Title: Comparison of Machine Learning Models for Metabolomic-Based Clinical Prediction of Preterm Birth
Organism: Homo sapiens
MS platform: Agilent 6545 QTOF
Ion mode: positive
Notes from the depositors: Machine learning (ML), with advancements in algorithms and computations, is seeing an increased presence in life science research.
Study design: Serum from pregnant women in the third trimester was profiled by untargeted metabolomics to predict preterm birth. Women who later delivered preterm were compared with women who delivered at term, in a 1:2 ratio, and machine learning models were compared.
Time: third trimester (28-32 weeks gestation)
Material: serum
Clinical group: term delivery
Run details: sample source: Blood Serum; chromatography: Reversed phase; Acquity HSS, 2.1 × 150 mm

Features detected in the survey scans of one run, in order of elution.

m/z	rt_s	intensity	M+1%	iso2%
241.104	354	4.5e2	-	-
123.081	355	1.2e3	-	-
465.247	355	5.4e2	-	-
181.122	355	5.3e2	-	-
285.130	355	5.8e2	-	-
355.126	355	1.4e3	-	-
156.068	355	9.7e2	-	-
251.125	355	9.7e2	-	-
290.044	355	8.1e2	-	-
156.138	355	7.3e2	-	-
131.126	355	6.7e2	-	-
301.117	356	4.7e2	-	-
229.141	356	1.9e3	-	-
161.096	356	4.8e2	-	-
625.375	357	2.0e3	28	-
179.105	357	1.2e3	-	-
273.167	357	1.2e3	-	-
279.156	357	7.5e2	-	-
233.078	357	1.5e3	-	-
245.173	357	4.9e2	-	-
374.214	357	1.3e3	-	-
551.302	357	7.1e2	-	-
464.190	357	4.9e2	-	-
223.130	358	2.4e3	14	-
152.016	358	1.3e3	-	-
195.099	358	1.0e3	-	-
327.177	358	7.1e2	-	-
209.078	359	9.4e2	-	-
139.112	359	7.5e2	-	-
287.183	359	1.5e3	-	-
224.127	359	6.3e2	-	-
333.144	360	2.7e3	15	-
144.139	360	2.2e3	-	-
346.196	361	7.7e2	44	-
669.401	361	9.5e2	-	-
595.328	361	5.4e2	-	-
295.151	362	9.9e2	-	-
280.019	362	9.8e2	-	-
149.024	362	4.8e2	-	-
271.151	363	2.2e3	12	-
